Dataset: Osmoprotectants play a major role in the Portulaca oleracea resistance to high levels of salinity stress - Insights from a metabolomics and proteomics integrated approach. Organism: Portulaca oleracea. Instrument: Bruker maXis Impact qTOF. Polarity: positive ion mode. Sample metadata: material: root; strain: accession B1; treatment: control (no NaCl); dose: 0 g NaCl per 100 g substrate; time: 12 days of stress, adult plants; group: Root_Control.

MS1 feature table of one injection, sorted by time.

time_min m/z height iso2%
13.71 300.928 7.4e2 -
13.72 867.618 9.0e2 -
13.72 306.893 8.4e2 -
13.73 896.639 8.7e2 -
13.73 719.854 8.0e2 -
13.74 339.346 1.1e3 -
13.74 838.597 1.0e3 -
13.74 661.580 1.0e3 -
13.74 430.911 9.6e2 -
13.74 327.303 7.6e2 -
13.74 835.937 7.0e2 -
13.75 388.254 1.2e3 -
13.75 984.204 7.8e2 -
13.76 353.266 1.0e3 -
13.76 926.161 9.4e2 -
13.76 810.078 8.4e2 -
13.76 758.220 7.1e2 -
13.77 1012.723 8.2e2 -
13.77 290.183 7.7e2 -
13.78 489.807 7.6e2 -
13.79 778.566 7.7e2 -
13.79 925.661 7.4e2 -
13.79 817.260 6.8e2 -
13.79 758.884 1.0e3 -
13.79 720.523 8.9e2 -
13.80 491.838 1.1e3 -
13.80 955.182 8.6e2 -
13.80 874.967 8.0e2 -
13.81 681.159 8.4e2 -
13.81 642.467 8.3e2 -
13.81 369.350 8.2e2 -
13.81 295.954 7.8e2 -
13.82 503.820 1.3e3 -
13.82 467.801 1.2e3 -
13.82 330.843 1.1e3 -
13.82 495.833 1.1e3 -
13.82 295.924 8.5e2 -
13.82 690.750 8.4e2 -
13.82 509.846 8.0e2 -
13.82 855.620 7.4e2 -
